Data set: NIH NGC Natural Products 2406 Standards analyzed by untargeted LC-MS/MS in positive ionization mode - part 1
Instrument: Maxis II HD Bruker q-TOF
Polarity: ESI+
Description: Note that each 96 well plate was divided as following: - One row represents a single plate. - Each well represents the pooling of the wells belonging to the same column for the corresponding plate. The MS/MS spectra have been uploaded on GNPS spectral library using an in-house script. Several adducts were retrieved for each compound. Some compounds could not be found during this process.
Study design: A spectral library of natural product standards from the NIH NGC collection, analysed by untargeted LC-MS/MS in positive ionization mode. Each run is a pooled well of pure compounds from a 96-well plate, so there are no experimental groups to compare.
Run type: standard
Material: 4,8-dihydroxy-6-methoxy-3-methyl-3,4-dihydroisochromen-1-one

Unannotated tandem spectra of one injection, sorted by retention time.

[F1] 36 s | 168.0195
peak_mz | rel_int
70.002 | 95
87.019 | 132
87.993 | 76
97.014 | 127
100.000 | 999
101.004 | 205
101.997 | 532
102.972 | 120
108.016 | 182
109.005 | 173
110.005 | 147
111.003 | 206
138.016 | 297
138.992 | 186

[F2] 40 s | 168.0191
peak_mz | rel_int
87.019 | 178
88.009 | 112
90.996 | 172
100.000 | 371
101.997 | 999
102.992 | 205
108.016 | 946
109.006 | 124
110.010 | 276
111.002 | 306
120.981 | 236
138.014 | 115
138.988 | 246
151.998 | 165

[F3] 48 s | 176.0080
peak_mz | rel_int
77.113 | 65
86.002 | 174
86.992 | 87
95.008 | 999
96.002 | 83
99.002 | 52
100.936 | 58
104.013 | 690
106.999 | 46
108.993 | 46
116.005 | 523
125.009 | 222
129.007 | 57
137.001 | 54

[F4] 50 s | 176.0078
peak_mz | rel_int
76.997 | 168
79.025 | 55
86.003 | 269
95.008 | 999
104.012 | 751
105.013 | 82
106.999 | 50
107.990 | 55
108.990 | 114
116.004 | 530
120.960 | 51
125.010 | 294
136.959 | 47
146.006 | 241

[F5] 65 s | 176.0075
peak_mz | rel_int
79.023 | 42
86.003 | 419
86.992 | 125
95.008 | 999
95.046 | 100
96.000 | 89
101.047 | 49
104.013 | 413
113.020 | 40
114.076 | 46
116.004 | 365
118.993 | 40
125.011 | 135
146.007 | 222

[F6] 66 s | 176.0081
peak_mz | rel_int
77.001 | 70
77.987 | 110
85.926 | 64
86.004 | 186
86.991 | 64
95.008 | 999
95.996 | 101
99.010 | 84
104.014 | 640
106.995 | 76
116.004 | 525
116.042 | 58
125.010 | 434
146.003 | 81

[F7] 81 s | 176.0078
peak_mz | rel_int
69.992 | 45
70.932 | 56
85.914 | 58
86.003 | 143
86.990 | 65
95.008 | 999
95.091 | 37
96.003 | 173
104.014 | 309
107.000 | 48
114.037 | 49
116.005 | 267
117.995 | 73
125.010 | 85

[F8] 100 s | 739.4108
peak_mz | rel_int
144.077 | 45
146.059 | 87
147.065 | 25
188.069 | 999
189.071 | 117
190.074 | 16
202.087 | 17
247.143 | 663
248.147 | 76
493.232 | 11
493.279 | 203
494.285 | 89

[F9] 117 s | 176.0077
peak_mz | rel_int
77.988 | 49
86.003 | 220
86.992 | 70
88.006 | 46
92.916 | 53
95.008 | 999
96.000 | 301
98.992 | 65
104.015 | 354
107.001 | 75
116.005 | 232
125.010 | 280
137.083 | 48
146.007 | 141

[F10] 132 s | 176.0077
peak_mz | rel_int
77.001 | 33
77.986 | 38
86.005 | 260
86.993 | 127
95.009 | 999
96.000 | 110
104.014 | 500
107.001 | 116
107.988 | 24
109.985 | 28
116.006 | 270
125.010 | 120
125.068 | 23
146.008 | 35

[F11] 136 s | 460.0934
peak_mz | rel_int
269.042 | 444
271.056 | 340
284.068 | 259
327.084 | 404
345.096 | 824
346.096 | 218
363.107 | 999
382.082 | 366
391.089 | 413
419.064 | 200
437.076 | 984
438.078 | 198
455.086 | 946
456.087 | 352

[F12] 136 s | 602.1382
peak_mz | rel_int
271.056 | 89
299.089 | 116
327.085 | 250
345.093 | 535
346.099 | 103
359.041 | 68
363.056 | 79
363.106 | 999
364.108 | 72
377.051 | 179
389.056 | 61
419.060 | 75
437.073 | 140
455.084 | 257

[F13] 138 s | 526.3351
peak_mz | rel_int
110.100 | 17
111.106 | 22
112.102 | 17
123.045 | 35
128.106 | 71
202.143 | 19
212.204 | 18
222.218 | 59
346.271 | 100
347.289 | 27
364.283 | 80
508.324 | 79
509.340 | 31
526.337 | 999

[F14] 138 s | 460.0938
peak_mz | rel_int
257.041 | 164
269.044 | 300
271.062 | 358
327.084 | 504
345.095 | 725
346.100 | 172
361.022 | 194
363.032 | 194
363.108 | 958
377.054 | 159
382.089 | 271
437.074 | 319
455.087 | 999
456.091 | 160

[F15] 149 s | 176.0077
peak_mz | rel_int
76.999 | 49
86.004 | 438
86.102 | 63
86.985 | 117
95.009 | 999
96.000 | 138
97.991 | 62
104.014 | 882
107.000 | 102
108.015 | 70
114.020 | 53
116.005 | 656
125.011 | 184
146.008 | 222

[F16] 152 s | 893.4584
peak_mz | rel_int
84.044 | 151
121.028 | 99
126.054 | 593
127.040 | 56
138.055 | 952
139.057 | 90
144.065 | 386
168.066 | 488
186.077 | 300
204.086 | 999
205.089 | 82
424.301 | 49
534.344 | 111
690.385 | 75

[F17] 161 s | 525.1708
peak_mz | rel_int
83.051 | 153
191.024 | 135
193.037 | 102
219.016 | 147
227.097 | 163
237.039 | 96
255.050 | 104
279.037 | 155
281.073 | 129
343.069 | 101
361.080 | 629
377.078 | 100
403.122 | 109
525.174 | 999

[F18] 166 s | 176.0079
peak_mz | rel_int
76.996 | 102
78.991 | 34
86.001 | 77
86.992 | 104
87.997 | 35
95.009 | 999
96.001 | 222
104.015 | 463
107.988 | 42
108.011 | 40
116.005 | 303
125.010 | 91
126.009 | 58
146.005 | 89

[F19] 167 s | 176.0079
peak_mz | rel_int
76.998 | 36
81.973 | 30
86.003 | 237
86.995 | 122
95.008 | 999
97.004 | 38
104.014 | 546
105.012 | 86
107.003 | 79
116.007 | 168
118.000 | 41
125.010 | 41
137.001 | 24
146.008 | 64

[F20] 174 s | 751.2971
peak_mz | rel_int
81.032 | 92
83.048 | 647
101.059 | 142
109.027 | 94
127.038 | 166
209.078 | 146
227.091 | 580
245.102 | 999
287.116 | 97
327.140 | 104
329.125 | 54
453.175 | 90
471.191 | 64
489.201 | 189

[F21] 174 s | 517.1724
peak_mz | rel_int
83.048 | 175
157.017 | 68
175.027 | 179
193.036 | 259
217.037 | 71
227.091 | 95
235.043 | 78
243.056 | 86
273.079 | 89
301.061 | 109
343.070 | 137
361.077 | 551
395.125 | 120
517.175 | 999

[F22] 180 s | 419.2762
peak_mz | rel_int
81.068 | 220
95.084 | 299
107.085 | 282
109.100 | 358
119.085 | 531
121.100 | 999
123.116 | 560
131.081 | 340
133.100 | 434
149.131 | 246
159.114 | 286
161.127 | 240
173.132 | 220
237.143 | 247

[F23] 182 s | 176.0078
peak_mz | rel_int
86.004 | 340
86.992 | 130
87.998 | 83
91.046 | 40
95.009 | 999
95.035 | 30
96.001 | 200
96.974 | 38
104.014 | 495
116.004 | 163
116.127 | 32
118.004 | 44
125.010 | 101
146.004 | 67

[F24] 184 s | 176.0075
peak_mz | rel_int
76.996 | 37
77.050 | 37
77.988 | 33
86.003 | 210
86.994 | 159
95.009 | 999
95.998 | 89
104.014 | 617
107.000 | 51
116.005 | 280
116.998 | 88
125.010 | 169
137.009 | 44
146.006 | 63

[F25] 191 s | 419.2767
peak_mz | rel_int
81.070 | 444
95.085 | 719
107.086 | 516
119.087 | 884
121.103 | 999
133.100 | 905
135.117 | 439
145.101 | 583
146.107 | 423
147.117 | 452
158.108 | 346
159.118 | 420
199.097 | 344
219.142 | 342

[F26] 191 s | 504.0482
peak_mz | rel_int
137.059 | 105
162.070 | 216
197.037 | 368
215.045 | 143
225.030 | 687
226.034 | 185
227.032 | 195
243.043 | 999
244.045 | 216
245.041 | 393
280.033 | 101
299.003 | 116
317.010 | 377
335.023 | 257

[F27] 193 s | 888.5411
peak_mz | rel_int
107.085 | 280
109.101 | 358
121.101 | 692
123.118 | 274
135.117 | 372
137.133 | 516
153.055 | 405
165.127 | 337
173.134 | 539
219.138 | 983
237.150 | 739
255.161 | 999
335.224 | 519
419.285 | 334

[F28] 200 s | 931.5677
peak_mz | rel_int
121.106 | 16
137.061 | 21
195.063 | 26
277.136 | 27
284.171 | 17
381.163 | 15
403.275 | 31
415.284 | 168
416.283 | 18
477.282 | 999
478.287 | 151
479.280 | 38
492.230 | 19
514.262 | 16

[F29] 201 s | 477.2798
peak_mz | rel_int
81.067 | 103
137.059 | 448
162.065 | 58
217.087 | 67
291.100 | 53
319.201 | 49
319.235 | 52
385.278 | 176
397.261 | 57
403.286 | 52
415.279 | 419
416.288 | 50
459.267 | 220
477.279 | 999

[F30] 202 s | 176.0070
peak_mz | rel_int
76.996 | 88
85.930 | 53
86.001 | 86
94.017 | 54
95.009 | 999
98.050 | 67
104.012 | 410
109.983 | 42
116.004 | 211
116.999 | 51
125.010 | 217
146.006 | 119
147.002 | 53
156.983 | 69

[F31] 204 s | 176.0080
peak_mz | rel_int
77.988 | 73
85.967 | 47
86.005 | 166
86.971 | 39
86.994 | 133
95.008 | 999
96.000 | 87
104.013 | 392
104.111 | 42
105.003 | 35
116.005 | 298
125.009 | 266
134.018 | 39
146.007 | 108

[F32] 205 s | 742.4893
peak_mz | rel_int
85.029 | 244
97.102 | 353
111.117 | 125
127.038 | 307
139.109 | 139
145.045 | 160
147.116 | 120
163.060 | 211
165.126 | 141
347.324 | 491
348.340 | 124
365.340 | 999
366.342 | 232
401.362 | 435

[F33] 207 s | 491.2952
peak_mz | rel_int
112.013 | 125
119.085 | 49
134.976 | 26
135.085 | 35
139.855 | 41
192.140 | 28
219.134 | 31
277.142 | 49
309.175 | 30
401.162 | 43
403.279 | 65
407.236 | 32
473.290 | 35
491.297 | 999

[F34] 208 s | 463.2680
peak_mz | rel_int
145.063 | 354
159.080 | 90
187.073 | 106
190.092 | 78
218.085 | 75
259.095 | 240
271.199 | 76
291.122 | 190
313.218 | 199
357.241 | 160
417.262 | 999
418.268 | 153
445.256 | 842
446.259 | 200

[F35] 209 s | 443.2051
peak_mz | rel_int
121.063 | 257
133.064 | 575
147.077 | 189
151.074 | 999
161.059 | 555
191.033 | 217
193.046 | 218
217.049 | 274
219.064 | 254
310.118 | 261
323.098 | 272
353.138 | 746
354.140 | 233
371.143 | 299

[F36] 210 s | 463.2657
peak_mz | rel_int
145.063 | 830
159.079 | 219
187.077 | 275
231.152 | 155
259.095 | 247
271.201 | 217
291.121 | 351
313.211 | 351
337.707 | 157
357.248 | 290
417.262 | 999
418.269 | 387
445.262 | 976
446.262 | 319

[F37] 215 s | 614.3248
peak_mz | rel_int
81.070 | 73
93.072 | 29
95.086 | 95
98.984 | 70
107.086 | 27
109.101 | 56
155.008 | 76
263.235 | 54
335.068 | 83
337.273 | 999
338.277 | 145
425.292 | 44
561.289 | 32
579.292 | 113

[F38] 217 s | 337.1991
peak_mz | rel_int
93.070 | 282
107.089 | 162
115.037 | 116
136.115 | 168
137.135 | 191
157.050 | 164
159.029 | 233
163.146 | 549
164.121 | 111
166.063 | 111
181.160 | 999
182.163 | 118
283.164 | 126
319.183 | 122

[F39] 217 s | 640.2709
peak_mz | rel_int
122.063 | 46
254.060 | 55
297.101 | 77
394.210 | 49
396.214 | 61
412.120 | 48
412.203 | 90
440.161 | 58
440.206 | 999
441.207 | 209
526.242 | 579
527.256 | 70
554.249 | 56
640.269 | 452

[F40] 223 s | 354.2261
peak_mz | rel_int
81.070 | 96
91.053 | 156
97.064 | 51
125.094 | 97
141.012 | 84
153.162 | 81
157.049 | 272
159.030 | 132
163.147 | 219
165.043 | 55
181.160 | 999
223.165 | 75
319.184 | 166
337.206 | 85

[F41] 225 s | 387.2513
peak_mz | rel_int
145.064 | 270
146.071 | 483
147.073 | 149
161.096 | 226
171.081 | 150
174.068 | 427
175.072 | 159
218.092 | 120
219.097 | 225
233.115 | 777
315.229 | 125
359.259 | 999
360.269 | 167
387.255 | 627

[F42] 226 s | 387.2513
peak_mz | rel_int
128.065 | 143
129.067 | 114
145.065 | 311
173.057 | 119
174.067 | 167
189.088 | 400
190.096 | 97
216.112 | 121
220.105 | 133
233.115 | 804
253.062 | 142
359.256 | 999
360.261 | 148
387.250 | 589

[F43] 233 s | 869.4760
peak_mz | rel_int
419.188 | 12
441.260 | 230
442.263 | 25
451.209 | 999
452.212 | 183
453.215 | 17

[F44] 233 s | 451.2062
peak_mz | rel_int
89.058 | 70
107.069 | 65
111.041 | 88
145.119 | 139
155.069 | 471
157.087 | 96
163.129 | 173
173.083 | 129
204.081 | 62
217.107 | 169
255.157 | 177
291.175 | 73
317.192 | 153
451.209 | 999

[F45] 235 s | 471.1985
peak_mz | rel_int
133.065 | 78
147.080 | 80
161.059 | 164
161.097 | 100
175.072 | 164
193.045 | 76
215.069 | 57
217.085 | 88
229.086 | 195
231.065 | 65
261.111 | 999
262.111 | 119
395.185 | 379
396.186 | 106

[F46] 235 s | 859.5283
peak_mz | rel_int
241.083 | 29
409.234 | 170
410.240 | 46
441.262 | 999
442.264 | 228
443.269 | 30

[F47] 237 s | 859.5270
peak_mz | rel_int
241.081 | 32
409.233 | 175
410.239 | 31
441.261 | 999
442.264 | 230
443.266 | 33

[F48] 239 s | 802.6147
peak_mz | rel_int
107.083 | 123
109.099 | 220
121.102 | 295
123.116 | 333
133.101 | 224
147.116 | 292
149.132 | 345
165.127 | 242
189.163 | 438
209.153 | 312
339.265 | 173
357.277 | 999
358.278 | 175
375.284 | 548

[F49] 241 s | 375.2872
peak_mz | rel_int
95.085 | 999
103.053 | 223
105.070 | 594
109.100 | 458
121.100 | 537
123.081 | 179
137.133 | 543
138.141 | 207
147.118 | 210
175.148 | 170
181.158 | 221
193.160 | 621
211.167 | 278
271.048 | 218

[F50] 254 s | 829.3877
peak_mz | rel_int
389.128 | 13
419.134 | 18
419.184 | 557
420.185 | 114
421.184 | 11
433.198 | 999
434.202 | 211
435.207 | 18

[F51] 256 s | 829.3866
peak_mz | rel_int
186.069 | 12
419.182 | 534
420.140 | 17
420.187 | 131
433.198 | 999
434.202 | 186
435.203 | 24
437.188 | 12
451.203 | 15

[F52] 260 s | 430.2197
peak_mz | rel_int
196.078 | 35
197.087 | 35
198.089 | 69
216.063 | 75
217.075 | 50
218.083 | 48
242.083 | 54
243.088 | 52
246.076 | 91
256.096 | 35
326.173 | 51
344.185 | 999
345.190 | 134
430.224 | 436

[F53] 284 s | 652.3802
peak_mz | rel_int
181.158 | 49
230.080 | 25
257.113 | 24
368.188 | 36
502.324 | 24
504.354 | 25
505.352 | 24
520.337 | 44
522.354 | 61
523.375 | 31
548.339 | 31
566.348 | 178
567.351 | 58
652.384 | 999

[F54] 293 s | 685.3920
peak_mz | rel_int
163.152 | 172
181.160 | 310
195.064 | 178
207.063 | 999
221.076 | 220
313.177 | 575
319.191 | 509
320.197 | 215
331.188 | 500
337.203 | 441
349.196 | 174
525.250 | 471
649.371 | 236
667.391 | 169

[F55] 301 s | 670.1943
peak_mz | rel_int
116.052 | 106
128.143 | 150
172.117 | 74
205.004 | 67
219.022 | 35
236.996 | 42
247.050 | 33
298.044 | 35
433.129 | 40
464.106 | 96
465.117 | 93
466.109 | 999
467.114 | 130
468.103 | 169

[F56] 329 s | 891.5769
peak_mz | rel_int
109.101 | 972
119.085 | 499
121.100 | 682
133.101 | 658
135.118 | 349
147.115 | 426
153.053 | 555
159.117 | 497
161.132 | 492
173.131 | 999
187.148 | 332
189.164 | 301
201.127 | 269
219.137 | 245

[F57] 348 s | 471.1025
peak_mz | rel_int
116.032 | 72
116.054 | 948
118.076 | 100
124.073 | 70
162.033 | 114
172.116 | 999
199.095 | 59
208.074 | 69
227.111 | 74
238.880 | 59
250.906 | 91
272.323 | 87
286.032 | 56
361.711 | 65

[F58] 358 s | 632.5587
peak_mz | rel_int
83.084 | 80
85.063 | 78
95.085 | 163
99.079 | 106
109.099 | 661
121.100 | 103
135.116 | 93
147.113 | 142
149.130 | 999
167.140 | 179
189.163 | 119
596.530 | 622
597.529 | 127
614.541 | 90

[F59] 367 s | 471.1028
peak_mz | rel_int
88.072 | 29
107.042 | 38
116.031 | 64
116.052 | 349
117.058 | 77
128.141 | 112
172.114 | 719
220.075 | 31
286.010 | 40
286.045 | 155
323.164 | 29
411.087 | 36
425.386 | 37
471.102 | 999

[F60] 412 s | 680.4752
peak_mz | rel_int
307.104 | 53
327.074 | 135
383.134 | 304
384.136 | 55
439.198 | 378
440.200 | 110
495.260 | 804
496.264 | 227
551.322 | 436
552.325 | 150
607.385 | 537
608.391 | 178
663.448 | 999
664.451 | 365

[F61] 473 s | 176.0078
peak_mz | rel_int
76.998 | 93
77.987 | 21
79.021 | 20
86.003 | 251
86.993 | 75
95.009 | 999
96.008 | 98
97.006 | 39
99.987 | 22
104.014 | 557
116.006 | 349
116.995 | 25
125.011 | 137
146.007 | 56

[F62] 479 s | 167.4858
peak_mz | rel_int
78.014 | 142
91.989 | 222
93.988 | 93
97.017 | 94
100.000 | 572
101.007 | 195
101.999 | 999
103.051 | 127
108.017 | 252
109.007 | 603
137.934 | 91
138.915 | 199
153.002 | 103
155.955 | 283

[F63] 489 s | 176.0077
peak_mz | rel_int
76.997 | 74
77.988 | 43
85.974 | 28
86.002 | 317
86.993 | 33
95.008 | 999
95.999 | 152
96.999 | 42
98.988 | 31
104.014 | 463
105.008 | 55
116.005 | 169
125.010 | 55
146.006 | 142

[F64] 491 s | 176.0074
peak_mz | rel_int
76.999 | 68
77.988 | 44
86.003 | 319
86.992 | 43
87.999 | 39
95.008 | 999
95.996 | 49
96.008 | 65
104.012 | 608
109.988 | 43
116.006 | 291
125.010 | 45
134.012 | 32
146.007 | 43

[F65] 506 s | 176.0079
peak_mz | rel_int
76.997 | 104
77.988 | 59
78.986 | 49
86.003 | 303
86.998 | 83
95.009 | 999
95.998 | 113
100.981 | 46
102.959 | 37
104.014 | 435
105.013 | 133
116.006 | 295
125.010 | 141
146.009 | 106
